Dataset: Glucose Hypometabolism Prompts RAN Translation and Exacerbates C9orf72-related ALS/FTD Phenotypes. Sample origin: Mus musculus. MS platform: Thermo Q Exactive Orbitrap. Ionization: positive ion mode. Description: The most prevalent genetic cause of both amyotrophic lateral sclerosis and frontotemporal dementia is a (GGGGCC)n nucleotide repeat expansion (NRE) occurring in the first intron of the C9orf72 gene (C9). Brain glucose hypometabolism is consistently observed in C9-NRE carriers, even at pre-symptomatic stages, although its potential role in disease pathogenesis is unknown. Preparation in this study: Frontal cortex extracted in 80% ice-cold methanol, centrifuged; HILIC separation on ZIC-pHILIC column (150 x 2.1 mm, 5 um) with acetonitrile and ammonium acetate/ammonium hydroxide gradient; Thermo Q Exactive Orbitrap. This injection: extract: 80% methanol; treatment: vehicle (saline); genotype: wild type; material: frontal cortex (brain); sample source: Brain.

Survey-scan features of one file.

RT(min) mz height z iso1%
5.91 268.118 6.1e4 - -
5.91 160.169 5.0e4 - -
5.91 268.091 4.6e4 - -
5.91 534.115 3.7e4 - -
5.91 168.101 3.1e4 - -
5.91 258.093 3.0e4 - -
5.91 253.092 2.9e4 - -
5.91 204.086 2.8e4 - -
5.91 339.140 2.7e4 - -
5.91 181.052 2.7e4 - -
5.91 199.107 2.4e4 - -
5.93 289.039 2.9e5 1 11
5.93 148.096 2.7e5 1 8
5.93 216.170 2.2e5 - -
5.93 126.091 1.3e5 - -
5.93 134.081 6.9e4 - -
5.93 323.137 6.0e4 - -
5.93 169.096 5.7e4 - -
5.93 153.138 5.4e4 - -
5.93 555.090 4.0e4 - -
5.93 159.091 3.8e4 - -
5.93 302.174 3.8e4 - -
5.93 186.098 2.8e4 - -
5.93 479.110 2.8e4 - -
5.93 478.144 2.5e4 - -
5.95 443.039 2.7e5 1 12
5.95 196.107 1.9e5 - -
5.95 208.093 1.4e5 - -
5.95 270.147 1.1e5 - -
5.95 268.131 1.1e5 - -
5.95 311.145 6.1e4 - -
5.95 129.065 5.6e4 - -
5.95 371.031 5.5e4 - -
5.95 190.179 5.5e4 - -
5.95 305.013 5.4e4 - -
5.95 239.138 4.8e4 - -
5.95 160.096 4.4e4 - -
5.95 113.034 4.1e4 - -
5.95 255.133 3.9e4 - -
5.95 245.076 3.7e4 - -
5.95 242.151 3.6e4 - -
5.95 384.070 3.5e4 - -
5.95 477.174 2.8e4 - -
5.95 470.990 2.7e4 - -
5.95 175.118 2.6e4 - -
5.95 184.107 2.5e4 - -
5.98 250.050 1.8e5 - -
5.98 479.190 1.3e5 - -
5.98 148.111 1.2e5 - -
5.98 247.110 9.4e4 - -
5.98 210.079 6.3e4 - -
5.98 533.108 5.3e4 - -
5.98 226.081 4.6e4 - -
5.98 349.060 4.1e4 - -
5.98 357.212 3.7e4 - -
5.98 147.076 3.4e4 - -
5.98 232.060 3.3e4 - -
5.98 316.185 2.5e4 - -
5.98 382.120 2.5e4 - -
6.00 144.982 3.8e5 1 5
6.00 174.112 8.2e4 - -
6.00 322.105 4.0e4 - -
6.00 162.075 3.6e4 - -
6.00 318.190 3.2e4 - -
6.02 189.123 2.6e5 1 9
6.02 325.016 4.3e4 - -
6.02 156.101 4.1e4 - -
6.02 153.102 3.0e4 - -
6.02 162.008 2.7e4 - -
6.04 215.138 1.6e5 1 12
6.04 134.117 9.2e4 - -
6.04 176.127 7.4e4 - -
6.04 190.107 7.1e4 - -
6.04 368.135 6.7e4 - -
6.04 213.122 6.5e4 - -
6.04 200.106 6.5e4 - -
6.04 298.113 4.8e4 - -
6.04 334.142 4.8e4 - -
6.04 100.039 2.7e4 - -
6.04 253.117 2.3e4 - -
6.06 255.080 3.8e5 - -
6.06 215.069 1.2e5 1 22
6.06 327.114 1.0e5 - -
6.06 307.017 8.3e4 - -
6.06 252.035 5.1e4 - -
6.06 122.081 4.3e4 - -
6.06 257.098 3.0e4 - -
6.06 109.076 2.9e4 - -
6.06 164.083 2.7e4 - -
6.06 201.101 2.6e4 - -
6.06 405.198 2.5e4 - -
6.06 288.143 2.3e4 - -
6.08 269.061 4.4e5 1 9
6.08 138.042 3.9e5 - -
6.08 132.065 1.5e5 - -
6.08 189.073 9.4e4 - -
6.08 138.091 7.1e4 - -
6.08 269.159 7.1e4 - -
6.08 233.098 6.0e4 - -
6.08 251.051 5.9e4 - -
6.08 89.071 4.8e4 - -
6.08 200.127 4.4e4 - -
6.08 271.054 4.3e4 - -
6.08 315.101 4.0e4 - -
6.08 313.185 3.4e4 - -
6.08 181.133 3.1e4 - -
6.08 187.107 2.6e4 - -
6.08 184.133 2.6e4 - -
6.08 162.112 2.4e4 - -
6.08 161.117 2.3e4 - -
6.10 310.146 3.5e5 1 9
6.10 309.150 1.9e5 - -
6.10 121.039 1.6e5 - -
6.10 172.115 9.2e4 - -
6.10 143.092 5.8e4 - -
6.10 142.086 5.6e4 - -
6.10 212.084 4.2e4 - -
6.10 286.175 3.8e4 - -
6.10 237.051 3.3e4 - -
6.10 204.122 3.3e4 - -
6.10 126.102 2.9e4 - -
6.10 170.153 2.4e4 - -
6.10 202.143 2.3e4 - -
6.13 210.113 1.5e5 - -
6.13 314.086 1.4e5 - -
6.13 276.179 1.3e5 - -
6.13 209.077 1.2e5 - -
6.13 172.169 1.1e5 - -
6.13 176.164 9.0e4 - -
6.13 103.086 8.0e4 - -
6.13 231.169 7.8e4 - -
6.13 313.090 7.4e4 - -
6.13 307.150 6.3e4 - -
6.13 351.172 5.5e4 - -
6.13 174.148 5.2e4 - -
6.13 193.100 4.5e4 - -
6.13 193.087 4.4e4 - -
6.13 209.117 3.9e4 - -
6.13 413.123 3.6e4 - -
6.13 153.065 3.4e4 - -
6.13 132.076 3.3e4 - -
6.13 138.066 2.8e4 - -
6.13 257.148 2.8e4 - -
6.13 116.143 2.7e4 - -
6.13 193.143 2.7e4 - -
6.13 133.076 2.4e4 - -
6.13 141.138 2.3e4 - -
6.15 146.153 9.7e4 - -
6.15 239.101 8.8e4 - -
6.15 167.081 8.0e4 - -
6.15 414.119 5.2e4 - -
6.15 232.048 4.9e4 - -
6.15 157.097 4.7e4 - -
6.15 304.174 4.2e4 - -
6.15 145.097 3.6e4 - -
6.15 202.179 3.4e4 - -
6.15 79.989 3.0e4 - -
6.15 175.044 3.0e4 - -
6.15 83.062 3.0e4 - -
6.15 308.153 2.8e4 - -
6.15 183.112 2.7e4 - -
6.15 164.091 2.6e4 - -
6.15 186.112 2.4e4 - -
6.17 404.141 1.9e5 - -
6.17 174.091 8.0e4 - -
6.17 272.099 5.0e4 - -
6.17 146.081 4.6e4 - -
6.17 260.159 4.6e4 - -
6.17 208.127 3.1e4 - -
6.19 154.072 4.2e5 - -
6.19 164.106 3.7e5 1 12
6.19 88.075 3.4e5 - -
6.19 259.164 1.7e5 - -
6.19 219.133 1.2e5 - -
6.19 202.991 9.1e4 - -
6.19 224.113 6.7e4 - -
6.19 209.101 6.5e4 - -
6.19 226.127 5.2e4 - -
6.19 127.111 3.6e4 - -
6.19 209.128 3.3e4 - -
6.19 274.080 3.2e4 - -
6.19 214.144 2.6e4 - -
6.21 311.039 3.8e5 1 13
6.21 180.101 2.3e5 1 13
6.21 160.024 2.3e5 - -
6.21 252.144 1.8e5 1 12
6.21 296.062 1.0e5 - -
6.21 119.035 7.6e4 - -
6.21 160.061 7.0e4 - -
6.21 244.132 6.9e4 - -
6.21 175.998 6.2e4 - -
6.21 231.133 3.4e4 - -
6.21 76.039 3.2e4 - -
6.21 223.107 3.1e4 - -
6.21 392.286 2.7e4 - -
6.21 183.148 2.6e4 - -
6.21 329.004 2.5e4 - -
6.21 203.117 2.4e4 - -
6.21 224.185 2.3e4 - -
6.23 231.083 5.7e4 - -
6.23 208.074 3.6e4 - -
6.23 323.159 3.5e4 - -
6.23 238.143 3.3e4 - -
6.23 190.122 3.0e4 - -
6.25 137.041 3.0e5 - -
6.25 99.055 2.0e5 - -
6.25 222.035 1.5e5 - -
6.25 211.151 9.9e4 - -
6.25 201.051 6.6e4 - -
6.25 371.051 5.8e4 - -
6.25 295.047 5.1e4 - -
6.25 137.107 3.8e4 - -
6.25 189.101 3.4e4 - -
6.27 208.132 2.1e5 1 13
6.27 196.983 1.2e5 - -
6.27 186.091 9.2e4 - -
6.27 370.114 3.1e4 - -
6.27 111.091 2.9e4 - -
6.27 83.063 2.9e4 - -
6.27 453.084 2.4e4 - -
6.29 127.122 4.7e5 1 11
6.29 122.096 4.3e5 - -
6.29 317.047 1.2e5 - -
6.29 339.028 7.9e4 - -
6.29 279.067 3.1e4 - -
6.32 222.148 1.2e5 1 14
6.32 178.085 6.2e4 - -
6.32 276.039 6.1e4 - -
6.32 159.033 5.4e4 - -
6.32 364.134 4.1e4 - -
6.32 392.096 3.2e4 - -
6.32 218.965 2.9e4 - -
6.34 84.080 6.4e4 - -
6.34 317.015 2.7e4 - -
6.36 122.096 4.3e5 1 11
6.36 159.022 5.9e4 - -
6.36 240.133 3.5e4 - -
6.36 289.135 2.6e4 - -
6.36 280.128 2.3e4 - -
6.38 165.102 3.3e5 1 10
6.38 185.107 1.0e5 - -
6.38 184.056 8.4e4 - -
6.38 161.117 2.8e4 - -
6.40 112.050 2.2e5 - -
6.40 241.060 1.6e5 - -
6.40 203.062 7.8e4 - -
6.40 286.150 6.2e4 - -
6.40 225.082 5.3e4 - -
6.40 219.039 5.3e4 - -
6.40 250.079 4.5e4 - -
6.40 244.088 4.5e4 - -
6.40 247.096 4.1e4 - -
6.40 260.066 3.5e4 - -
6.42 200.033 2.2e5 - -
6.42 97.039 3.2e4 - -
6.42 196.123 3.0e4 - -
6.45 228.097 1.1e5 - -
6.47 121.072 2.0e5 - -
6.47 113.107 7.4e4 - -
6.47 127.061 3.0e4 - -
6.47 100.039 2.9e4 - -
6.47 209.077 2.4e4 - -
6.49 149.107 1.4e5 - -
6.49 240.158 3.5e4 - -
6.51 196.142 4.3e4 - -
6.54 120.101 2.8e5 - -
6.54 139.097 1.8e5 - -
6.54 189.123 1.1e5 - -
6.54 244.110 4.5e4 - -
6.54 256.096 3.2e4 - -
6.54 167.117 2.8e4 - -
6.56 74.060 9.5e4 - -
6.56 232.150 5.9e4 - -
6.56 270.147 4.9e4 - -
6.56 332.117 3.4e4 - -
6.56 135.055 2.6e4 - -
6.56 166.072 2.3e4 - -
6.58 210.049 2.9e5 - -
6.58 243.169 2.5e5 1 13
6.58 212.054 2.1e5 - -
6.58 119.125 1.4e5 - -
6.58 190.085 1.1e5 - -
6.58 363.704 1.0e5 2 71
6.58 401.249 7.2e4 - -
6.58 197.077 5.2e4 - -
6.58 226.023 4.5e4 - -
6.58 171.076 4.4e4 - -
6.58 292.052 3.9e4 - -
6.58 232.090 3.8e4 - -
6.58 192.101 3.2e4 - -
6.58 237.106 3.0e4 - -
6.58 185.021 2.3e4 - -
6.60 207.112 4.6e5 1 14
6.60 302.123 1.5e5 - -
6.60 169.060 7.9e4 - -
6.60 222.128 7.7e4 - -
6.60 131.049 7.1e4 - -
6.60 149.059 7.1e4 - -
6.60 103.054 7.0e4 - -
6.60 139.086 5.3e4 - -
6.60 137.065 5.2e4 - -
6.60 142.097 4.8e4 - -
6.60 208.990 4.4e4 - -
6.60 122.060 4.1e4 - -
6.60 212.075 3.6e4 - -
6.60 202.085 3.6e4 - -
6.60 131.117 3.5e4 - -
6.60 127.050 3.2e4 - -
6.60 246.144 3.1e4 - -
6.60 128.081 3.1e4 - -
6.60 245.149 2.8e4 - -
6.60 75.100 2.6e4 - -
6.60 156.080 2.5e4 - -
6.60 176.091 2.5e4 - -
6.60 164.070 2.3e4 - -
6.60 117.065 2.3e4 - -
6.60 160.133 2.3e4 - -
6.62 144.080 2.0e5 1 11
6.62 118.065 1.9e5 - -
6.62 230.093 1.1e5 - -
6.62 77.079 8.1e4 - -
6.62 167.083 7.7e4 - -
6.62 117.102 7.2e4 - -
6.62 412.166 5.6e4 - -
6.62 183.061 4.2e4 - -
6.62 158.081 4.0e4 - -
6.62 132.076 4.0e4 - -
6.62 136.088 3.9e4 - -
6.62 164.091 3.0e4 - -
6.62 106.045 2.9e4 - -
6.62 180.044 2.9e4 - -
6.62 195.112 2.7e4 - -
6.62 179.119 2.6e4 - -
6.62 194.084 2.5e4 - -
6.64 151.144 3.2e5 - -
6.64 212.101 1.4e5 - -
6.64 135.080 3.8e4 - -
6.64 312.992 3.6e4 - -
6.64 251.075 3.6e4 - -
6.64 121.064 2.6e4 - -
6.64 186.168 2.5e4 - -
6.66 205.119 3.6e5 - -
6.66 185.064 3.4e5 - -
6.66 204.098 8.5e4 - -
6.66 322.909 5.0e4 - -
6.66 134.081 4.5e4 - -
6.66 144.927 3.8e4 - -
6.66 161.107 3.8e4 - -
6.66 250.042 3.7e4 - -
6.66 170.080 3.6e4 - -
6.66 327.112 3.4e4 - -
6.69 176.106 4.5e5 1 18
6.69 132.095 8.5e4 - -
6.69 120.065 6.0e4 - -
6.69 257.096 5.3e4 - -
6.69 201.038 4.7e4 - -
6.71 85.028 2.2e5 - -
6.71 141.102 5.6e4 - -
6.71 115.122 4.8e4 - -
6.73 204.141 2.4e5 - -
6.73 127.111 5.2e4 - -
6.75 145.049 3.2e5 - -
6.75 145.071 1.1e5 - -
6.75 127.061 2.4e4 - -
6.77 226.104 3.6e5 - -
6.77 102.091 2.1e5 - -
6.77 146.980 1.5e5 - -
6.77 106.086 1.0e5 - -
6.77 407.236 1.0e5 - -
6.77 268.139 4.7e4 - -
6.79 228.082 1.8e5 - -
6.79 79.989 5.2e4 - -
6.79 212.089 3.4e4 - -
6.79 162.129 3.0e4 - -
6.81 176.065 1.4e5 - -
6.81 174.148 1.2e5 - -
6.81 112.075 1.0e5 - -
6.81 289.135 9.5e4 - -
6.81 87.099 7.6e4 - -
6.81 112.112 7.4e4 - -
6.81 124.075 7.3e4 - -
6.83 204.138 2.9e5 - -
6.83 132.107 1.9e5 - -
6.83 88.112 1.4e5 - -
6.83 160.096 1.4e5 - -
6.83 154.086 1.4e5 - -
6.83 198.139 5.7e4 - -
6.83 153.065 4.4e4 - -
6.83 164.081 2.3e4 - -
6.85 128.953 1.5e5 - -
6.85 186.112 1.1e5 - -
6.85 173.091 5.5e4 - -
6.85 217.117 5.1e4 - -
6.87 231.059 1.4e5 - -
6.87 138.127 4.1e4 - -
6.89 193.154 1.5e5 - -
6.92 321.200 3.4e5 1 19
6.92 495.164 1.3e5 - -
6.92 208.153 1.2e5 - -
6.92 209.077 6.7e4 - -
